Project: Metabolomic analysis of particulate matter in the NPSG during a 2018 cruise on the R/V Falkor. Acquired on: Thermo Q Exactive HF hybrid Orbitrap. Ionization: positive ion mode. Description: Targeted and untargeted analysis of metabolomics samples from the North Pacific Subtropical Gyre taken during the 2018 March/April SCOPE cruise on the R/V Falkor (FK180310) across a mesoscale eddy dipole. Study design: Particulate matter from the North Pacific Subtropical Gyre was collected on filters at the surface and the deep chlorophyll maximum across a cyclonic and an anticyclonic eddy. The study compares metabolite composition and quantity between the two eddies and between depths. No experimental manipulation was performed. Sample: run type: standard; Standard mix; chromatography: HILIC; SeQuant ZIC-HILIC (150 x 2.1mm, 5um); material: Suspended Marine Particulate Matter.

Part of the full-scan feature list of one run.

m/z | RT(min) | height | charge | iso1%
75.056 | 8.84 | 4.3e5 | - | -
140.082 | 8.84 | 4.2e5 | - | -
113.108 | 8.84 | 4.1e5 | - | -
309.041 | 8.84 | 3.8e5 | - | -
109.076 | 8.84 | 3.8e5 | - | -
190.107 | 8.84 | 3.7e5 | - | -
113.071 | 8.84 | 3.3e5 | - | -
115.087 | 8.84 | 3.1e5 | - | -
122.072 | 8.84 | 2.9e5 | - | -
131.070 | 8.84 | 2.9e5 | - | -
90.092 | 8.84 | 2.9e5 | - | -
89.071 | 8.84 | 2.8e5 | - | -
165.055 | 8.87 | 3.3e5 | - | -
240.023 | 8.88 | 6.2e5 | - | -
242.021 | 8.88 | 3.3e5 | - | -
165.132 | 8.94 | 6.1e5 | - | -
148.106 | 8.96 | 2.7e6 | 1 | 10
246.097 | 8.97 | 3.5e6 | 1 | 10
95.044 | 8.99 | 9.7e5 | - | -
129.066 | 9.00 | 5.1e5 | - | -
162.112 | 9.02 | 3.5e7 | 1 | 8
135.047 | 9.03 | 8.1e6 | 1 | 6
179.074 | 9.05 | 2.6e6 | - | -
92.037 | 9.05 | 7.8e5 | - | -
216.963 | 9.08 | 3.3e5 | - | -
357.166 | 9.09 | 3.1e5 | 1 | 19
160.133 | 9.11 | 5.8e5 | 1 | 10
146.117 | 9.12 | 8.1e7 | 1 | 8
144.102 | 9.14 | 2.1e6 | 1 | 7
129.066 | 9.14 | 1.8e6 | 1 | 6
87.045 | 9.14 | 4.4e5 | - | -
271.129 | 9.14 | 3.1e5 | 1 | 17
145.061 | 9.17 | 2.9e5 | - | -
134.081 | 9.26 | 2.9e5 | - | -
236.149 | 9.30 | 8.9e6 | 1 | 11
159.076 | 9.46 | 2.8e5 | - | -
205.986 | 9.49 | 3.4e5 | - | -
713.067 | 9.50 | 3.6e6 | 1 | 10
717.061 | 9.50 | 1.7e6 | - | -
719.058 | 9.50 | 7.1e5 | - | -
149.063 | 9.50 | 5.9e5 | 1 | 9
114.559 | 9.50 | 4.9e5 | - | -
164.960 | 9.50 | 4.3e5 | 1 | 13
177.044 | 9.50 | 4.3e5 | - | -
444.057 | 9.50 | 3.7e5 | - | -
711.070 | 9.52 | 3.1e6 | 1 | 10
152.983 | 9.52 | 2.6e6 | 1 | 12
709.073 | 9.52 | 1.6e6 | 1 | 10
338.050 | 9.52 | 1.1e6 | - | -
340.047 | 9.52 | 8.9e5 | - | -
223.063 | 9.52 | 4.7e5 | 1 | 9
179.041 | 9.52 | 4.3e5 | - | -
707.076 | 9.52 | 3.8e5 | - | -
342.044 | 9.52 | 3.7e5 | - | -
290.930 | 9.52 | 3.4e5 | - | -
285.047 | 9.52 | 3.1e5 | - | -
166.053 | 9.53 | 1.8e6 | 1 | 5
170.994 | 9.53 | 9.2e5 | 1 | 13
291.926 | 9.53 | 8.1e5 | 1 | 21
336.053 | 9.53 | 5.7e5 | - | -
156.978 | 9.53 | 5.0e5 | - | -
446.054 | 9.53 | 4.2e5 | 1 | 13
198.004 | 9.55 | 8.5e5 | - | -
194.010 | 9.56 | 4.3e6 | 1 | 11
289.929 | 9.56 | 1.3e6 | - | -
207.984 | 9.56 | 3.8e5 | - | -
158.981 | 9.56 | 2.8e5 | - | -
385.129 | 9.58 | 4.3e6 | 1 | 15
287.932 | 9.58 | 8.9e5 | - | -
198.011 | 9.58 | 7.4e5 | - | -
115.958 | 9.62 | 3.5e5 | - | -
156.984 | 9.64 | 8.0e5 | 1 | 6
162.076 | 9.67 | 1.2e6 | - | -
180.087 | 9.67 | 1.1e6 | 1 | 7
289.139 | 9.73 | 1.3e6 | 1 | 13
257.990 | 9.73 | 4.8e5 | 1 | 20
218.960 | 9.73 | 2.9e5 | - | -
182.033 | 9.74 | 7.3e6 | 1 | 9
329.134 | 9.74 | 5.0e6 | 1 | 15
141.006 | 9.74 | 4.0e6 | 1 | 3
176.128 | 9.74 | 3.3e6 | 1 | 8
159.017 | 9.74 | 1.1e6 | 1 | 13
186.028 | 9.74 | 3.4e5 | - | -
142.007 | 9.79 | 4.6e5 | - | -
174.087 | 9.81 | 1.7e6 | - | -
99.980 | 9.81 | 3.7e5 | 1 | 14
198.997 | 9.85 | 1.4e6 | 1 | 24
240.022 | 9.85 | 8.5e5 | - | -
242.021 | 9.85 | 4.1e5 | - | -
192.123 | 9.87 | 6.1e5 | 1 | 11
190.107 | 9.87 | 5.6e5 | 1 | 9
195.069 | 9.90 | 4.3e5 | - | -
353.936 | 9.91 | 1.1e6 | - | -
104.071 | 9.91 | 7.1e5 | - | -
355.934 | 9.96 | 4.6e5 | - | -
92.037 | 9.97 | 8.3e5 | - | -
241.019 | 9.97 | 6.6e5 | - | -
120.066 | 9.97 | 6.2e5 | - | -
104.107 | 9.99 | 3.0e7 | 1 | 0
252.144 | 9.99 | 2.1e7 | 1 | 11
105.111 | 9.99 | 1.7e6 | 1 | 3
123.081 | 10.00 | 7.0e5 | - | -
254.149 | 10.03 | 2.9e5 | - | -
161.063 | 10.04 | 5.6e5 | 1 | 10
62.061 | 10.06 | 5.6e6 | - | -
94.546 | 10.07 | 8.3e5 | - | -
373.118 | 10.07 | 3.4e5 | - | -
120.066 | 10.09 | 1.7e6 | - | -
74.061 | 10.10 | 3.4e5 | - | -
347.145 | 10.13 | 2.0e6 | 1 | 13
130.086 | 10.13 | 4.4e5 | - | -
167.068 | 10.13 | 3.3e5 | - | -
123.040 | 10.15 | 6.2e7 | - | -
179.074 | 10.15 | 2.8e7 | 1 | 8
245.113 | 10.15 | 2.3e7 | 1 | 11
125.038 | 10.15 | 9.2e6 | - | -
176.092 | 10.15 | 5.5e6 | 1 | 9
183.029 | 10.15 | 2.8e6 | - | -
117.055 | 10.15 | 2.8e6 | 1 | 5
225.021 | 10.15 | 2.0e6 | - | -
166.046 | 10.15 | 1.8e6 | - | -
239.021 | 10.15 | 1.7e6 | - | -
95.044 | 10.15 | 9.8e5 | - | -
82.538 | 10.15 | 6.0e5 | - | -
227.018 | 10.15 | 5.6e5 | - | -
102.022 | 10.15 | 4.2e5 | - | -
118.065 | 10.15 | 3.8e5 | - | -
810.133 | 10.15 | 3.5e5 | - | -
367.094 | 10.15 | 3.0e5 | - | -
252.108 | 10.16 | 2.3e6 | 1 | 9
200.042 | 10.16 | 3.8e5 | - | -
416.555 | 10.19 | 3.5e5 | 1 | 26
126.041 | 10.21 | 4.7e5 | - | -
234.097 | 10.21 | 4.6e5 | - | -
95.044 | 10.22 | 1.0e6 | - | -
133.074 | 10.22 | 1.0e6 | 1 | 5
83.015 | 10.22 | 6.8e5 | - | -
132.077 | 10.24 | 8.5e7 | 1 | 4
124.041 | 10.24 | 8.2e6 | - | -
230.096 | 10.24 | 3.8e6 | 1 | 11
90.055 | 10.24 | 3.2e6 | 1 | 4
114.067 | 10.24 | 6.0e5 | - | -
122.007 | 10.24 | 5.0e5 | - | -
194.078 | 10.24 | 3.6e5 | - | -
94.046 | 10.25 | 6.7e6 | 1 | 2
93.074 | 10.25 | 8.7e5 | - | -
165.071 | 10.25 | 8.0e5 | - | -
314.002 | 10.25 | 4.8e5 | - | -
166.071 | 10.25 | 3.2e5 | - | -
269.105 | 10.28 | 3.7e6 | 1 | 12
186.106 | 10.28 | 4.4e5 | - | -
181.031 | 10.30 | 9.9e6 | - | -
165.067 | 10.30 | 3.3e6 | - | -
124.044 | 10.30 | 2.6e6 | - | -
110.072 | 10.30 | 1.8e6 | 1 | 7
313.000 | 10.30 | 1.6e6 | - | -
314.997 | 10.30 | 4.5e5 | - | -
164.067 | 10.31 | 3.1e7 | - | -
132.066 | 10.31 | 7.7e6 | 1 | 5
156.077 | 10.31 | 4.6e6 | 1 | 6
86.061 | 10.31 | 7.9e5 | 1 | 6
157.074 | 10.33 | 9.6e5 | 1 | 7
111.069 | 10.33 | 3.8e5 | - | -
258.110 | 10.37 | 1.3e7 | - | -
193.053 | 10.37 | 6.5e6 | 1 | 7
148.043 | 10.37 | 6.8e5 | 1 | 7
166.064 | 10.39 | 4.5e6 | - | -
321.106 | 10.39 | 3.2e5 | 1 | 23
73.532 | 10.40 | 3.1e5 | - | -
259.113 | 10.42 | 1.1e6 | 1 | 16
123.081 | 10.43 | 6.7e5 | - | -
126.022 | 10.43 | 3.4e5 | - | -
82.538 | 10.51 | 5.8e5 | - | -
121.068 | 10.53 | 2.8e5 | - | -
97.065 | 10.57 | 3.6e5 | - | -
120.066 | 10.63 | 3.4e6 | 1 | 10
74.061 | 10.63 | 4.1e5 | - | -
206.102 | 10.65 | 6.1e5 | - | -
146.092 | 10.65 | 5.0e5 | - | -
275.071 | 10.65 | 4.5e5 | 1 | 11
290.135 | 10.66 | 2.2e6 | 1 | 11
303.119 | 10.71 | 6.9e5 | 1 | 14
209.048 | 10.72 | 5.0e6 | 1 | 8
168.044 | 10.72 | 3.1e5 | - | -
147.076 | 10.78 | 1.3e7 | 1 | 5
130.050 | 10.78 | 7.8e6 | 1 | 6
84.045 | 10.78 | 1.9e6 | 1 | 5
104.071 | 10.78 | 7.1e5 | - | -
210.072 | 10.78 | 4.5e5 | 1 | 13
286.113 | 10.84 | 8.2e5 | 1 | 11
312.041 | 10.84 | 4.6e5 | - | -
365.093 | 10.84 | 3.0e5 | - | -
92.037 | 10.87 | 7.0e5 | - | -
372.190 | 10.87 | 4.1e5 | - | -
360.150 | 10.89 | 6.6e5 | 1 | 16
282.118 | 10.89 | 3.9e5 | - | -
123.081 | 10.90 | 6.3e5 | - | -
133.061 | 10.98 | 9.4e5 | - | -
333.129 | 10.99 | 8.7e6 | 1 | 14
82.538 | 10.99 | 6.2e5 | - | -
201.039 | 10.99 | 4.2e5 | - | -
104.071 | 11.01 | 1.2e7 | 1 | 4
86.061 | 11.01 | 2.3e6 | 1 | 5
69.034 | 11.01 | 3.3e5 | - | -
87.045 | 11.02 | 2.2e6 | - | -
244.112 | 11.08 | 3.1e5 | - | -
245.099 | 11.10 | 5.7e5 | - | -
106.050 | 11.16 | 4.7e5 | - | -
94.547 | 11.17 | 5.0e5 | - | -
82.538 | 11.19 | 6.0e5 | - | -
180.062 | 11.20 | 2.8e5 | - | -
106.050 | 11.22 | 7.0e5 | - | -
121.068 | 11.22 | 3.0e5 | - | -
166.046 | 11.26 | 2.1e6 | - | -
123.081 | 11.26 | 6.0e5 | - | -
121.068 | 11.26 | 3.2e5 | - | -
74.097 | 11.28 | 6.6e5 | 1 | 6
92.037 | 11.32 | 5.8e5 | - | -
345.078 | 11.40 | 1.7e6 | - | -
226.021 | 11.41 | 4.9e5 | - | -
353.055 | 11.43 | 4.8e5 | - | -
190.071 | 11.44 | 4.5e6 | 1 | 7
130.050 | 11.44 | 3.0e6 | 1 | 5
172.060 | 11.44 | 5.8e5 | 1 | 7
102.022 | 11.44 | 5.1e5 | - | -
246.080 | 11.50 | 3.7e5 | 1 | 11
176.103 | 11.52 | 2.5e6 | 1 | 6
159.076 | 11.52 | 1.8e6 | 1 | 7
271.008 | 11.52 | 3.1e5 | - | -
123.081 | 11.53 | 6.1e5 | - | -
102.055 | 11.55 | 3.3e5 | - | -
140.004 | 11.56 | 1.4e6 | - | -
84.045 | 11.56 | 1.2e6 | 1 | 5
148.060 | 11.58 | 7.0e6 | 1 | 5
211.056 | 11.58 | 5.4e5 | 1 | 13
252.083 | 11.58 | 4.2e5 | 1 | 18
82.538 | 11.62 | 6.3e5 | - | -
269.011 | 11.64 | 9.3e5 | - | -
399.145 | 11.64 | 6.9e5 | 1 | 20
285.144 | 11.64 | 6.8e5 | 2 | 29
61.040 | 11.68 | 4.6e5 | - | -
84.012 | 11.71 | 8.7e5 | - | -
372.190 | 11.73 | 3.1e5 | - | -
92.037 | 11.74 | 6.2e5 | - | -
231.983 | 11.76 | 3.3e5 | - | -
199.041 | 11.77 | 1.4e6 | - | -
118.035 | 11.79 | 3.2e5 | - | -
61.040 | 11.88 | 4.5e5 | - | -
134.045 | 11.89 | 6.0e5 | - | -
184.073 | 11.94 | 4.4e5 | 1 | 8
176.055 | 11.97 | 2.9e6 | 1 | 6
158.045 | 11.97 | 1.0e6 | 1 | 6
82.538 | 12.04 | 6.6e5 | - | -
168.029 | 12.06 | 7.9e6 | - | -
197.009 | 12.07 | 1.2e6 | - | -
74.097 | 12.07 | 7.0e5 | - | -
94.029 | 12.07 | 3.4e5 | - | -
92.037 | 12.09 | 6.2e5 | - | -
163.050 | 12.09 | 5.2e5 | - | -
275.135 | 12.09 | 4.3e5 | - | -
180.044 | 12.09 | 3.7e5 | - | -
288.029 | 12.09 | 3.4e5 | 1 | 13
169.032 | 12.13 | 6.4e5 | 1 | 12
92.037 | 12.16 | 5.6e5 | - | -
82.538 | 12.18 | 5.4e5 | - | -
82.538 | 12.25 | 6.2e5 | - | -
92.037 | 12.27 | 6.0e5 | - | -
61.040 | 12.27 | 4.8e5 | - | -
102.022 | 12.27 | 4.4e5 | - | -
118.035 | 12.27 | 3.0e5 | - | -
123.081 | 12.33 | 6.0e5 | - | -
102.022 | 12.33 | 4.6e5 | - | -
82.538 | 12.34 | 6.6e5 | - | -
82.014 | 12.51 | 4.5e6 | - | -
158.015 | 12.51 | 1.1e6 | - | -
102.022 | 12.51 | 5.5e5 | - | -
118.035 | 12.51 | 3.3e5 | - | -
61.040 | 12.58 | 5.2e5 | - | -
102.022 | 12.64 | 4.8e5 | - | -
92.037 | 12.69 | 6.0e5 | - | -
142.002 | 12.72 | 3.8e5 | - | -
160.013 | 12.72 | 3.2e5 | - | -
166.046 | 12.73 | 1.7e6 | - | -
102.022 | 12.73 | 4.8e5 | - | -
92.037 | 12.94 | 4.5e5 | - | -
118.035 | 12.94 | 3.2e5 | - | -
82.538 | 12.96 | 6.3e5 | - | -
92.037 | 13.00 | 5.4e5 | - | -
123.081 | 13.06 | 5.5e5 | - | -
61.040 | 13.09 | 5.4e5 | - | -
92.037 | 13.12 | 5.2e5 | 1 | 7
123.081 | 13.14 | 5.2e5 | - | -
92.037 | 13.20 | 5.4e5 | - | -
166.046 | 13.21 | 2.0e6 | - | -
82.538 | 13.21 | 6.9e5 | - | -
102.022 | 13.21 | 5.3e5 | - | -
74.097 | 13.23 | 6.6e5 | - | -
97.065 | 13.27 | 3.0e5 | - | -
291.130 | 13.32 | 7.9e5 | 1 | 11
61.040 | 13.39 | 4.9e5 | - | -
102.022 | 13.45 | 4.9e5 | - | -
155.982 | 13.53 | 8.8e5 | - | -
82.538 | 13.53 | 6.5e5 | - | -
97.065 | 13.53 | 3.2e5 | - | -
118.087 | 13.54 | 1.1e6 | - | -
123.081 | 13.54 | 6.8e5 | - | -
87.092 | 13.54 | 3.4e5 | - | -
142.054 | 13.65 | 3.4e5 | - | -
92.037 | 13.69 | 5.2e5 | 1 | 9
61.040 | 13.71 | 6.0e5 | - | -
82.538 | 13.78 | 5.6e5 | - | -
102.022 | 13.80 | 4.7e5 | - | -
111.092 | 13.90 | 3.4e5 | - | -
282.279 | 13.98 | 4.0e5 | - | -
292.014 | 13.99 | 3.1e5 | - | -
260.988 | 13.99 | 3.0e5 | - | -
363.960 | 14.01 | 5.5e5 | - | -
218.975 | 14.03 | 1.2e6 | 1 | 5
368.943 | 14.03 | 7.8e5 | - | -
161.970 | 14.03 | 5.5e5 | 1 | 14
351.932 | 14.03 | 5.3e5 | - | -
222.008 | 14.03 | 4.9e5 | - | -
244.024 | 14.04 | 1.5e7 | 1 | 14
276.965 | 14.04 | 6.6e6 | - | -
144.982 | 14.04 | 3.9e6 | - | -
317.991 | 14.04 | 2.6e6 | - | -
265.003 | 14.04 | 1.2e6 | - | -
260.001 | 14.04 | 1.1e6 | 1 | 7
294.975 | 14.04 | 9.7e5 | - | -
292.942 | 14.04 | 7.9e5 | - | -
352.928 | 14.04 | 7.7e5 | - | -
74.097 | 14.04 | 7.0e5 | - | -
496.866 | 14.04 | 6.6e5 | - | -
319.988 | 14.04 | 6.0e5 | - | -
293.991 | 14.04 | 4.4e5 | - | -
386.931 | 14.04 | 3.5e5 | 1 | 21
511.895 | 14.04 | 3.3e5 | 1 | 32
333.969 | 14.04 | 3.3e5 | - | -
385.935 | 14.04 | 3.2e5 | - | -
133.028 | 14.05 | 5.2e6 | - | -
391.958 | 14.05 | 4.2e6 | 1 | 18
248.022 | 14.05 | 1.8e6 | - | -
363.016 | 14.05 | 6.0e5 | - | -
230.995 | 14.05 | 5.2e5 | - | -
478.010 | 14.05 | 3.3e5 | - | -
810.908 | 14.05 | 3.3e5 | 1 | 26
593.004 | 14.05 | 3.0e5 | - | -
695.914 | 14.07 | 9.6e5 | 1 | 20
465.926 | 14.08 | 5.0e6 | 1 | 18
350.932 | 14.08 | 3.0e6 | - | -
420.901 | 14.08 | 1.7e6 | 1 | 34
580.920 | 14.08 | 1.3e6 | 1 | 21
367.959 | 14.08 | 5.0e5 | 1 | 18
252.964 | 14.08 | 4.9e5 | - | -
179.981 | 14.08 | 4.2e5 | - | -
448.899 | 14.08 | 3.7e5 | - | -
481.904 | 14.08 | 3.0e5 | - | -
250.988 | 14.10 | 1.6e7 | 1 | 2
202.997 | 14.10 | 1.5e7 | 1 | 11
221.008 | 14.10 | 3.9e6 | - | -
278.961 | 14.10 | 1.4e6 | - | -
494.869 | 14.10 | 1.4e6 | 1 | 33
268.014 | 14.10 | 1.1e6 | - | -
277.965 | 14.10 | 8.9e5 | - | -
223.005 | 14.10 | 6.3e5 | - | -
366.910 | 14.10 | 4.8e5 | - | -
318.992 | 14.10 | 3.8e5 | - | -
92.037 | 14.11 | 5.0e5 | - | -
384.934 | 14.19 | 1.0e6 | - | -
223.977 | 14.19 | 4.0e5 | - | -
348.967 | 14.23 | 7.2e5 | - | -
114.092 | 14.23 | 3.9e5 | - | -
284.004 | 14.25 | 1.1e6 | 1 | 28
242.977 | 14.28 | 8.9e5 | 1 | 25
82.538 | 14.28 | 8.2e5 | - | -
146.980 | 14.34 | 1.7e6 | - | -
87.092 | 14.34 | 4.9e5 | - | -
224.979 | 14.34 | 4.4e5 | - | -
97.065 | 14.34 | 4.1e5 | - | -
111.092 | 14.34 | 3.3e5 | - | -
102.034 | 14.40 | 2.8e5 | - | -
195.025 | 14.90 | 2.8e5 | - | -
202.997 | 14.94 | 6.2e5 | - | -
244.024 | 14.94 | 5.0e5 | - | -
118.035 | 14.99 | 3.2e5 | - | -
123.081 | 15.05 | 5.4e5 | - | -
118.035 | 15.08 | 3.3e5 | - | -
123.081 | 15.11 | 5.1e5 | - | -
239.021 | 15.16 | 1.3e6 | - | -
313.000 | 15.16 | 1.2e6 | 1 | 31
181.031 | 15.17 | 7.2e6 | 1 | 22
199.041 | 15.19 | 1.3e6 | 1 | 24
116.071 | 15.19 | 3.2e5 | - | -
133.097 | 15.20 | 5.0e5 | 1 | 7
226.021 | 15.20 | 3.8e5 | 1 | 11
163.108 | 15.31 | 3.1e5 | - | -
74.097 | 15.34 | 6.6e5 | - | -
202.997 | 15.43 | 3.5e5 | - | -
118.035 | 15.43 | 3.0e5 | - | -
82.538 | 15.50 | 7.5e5 | - | -
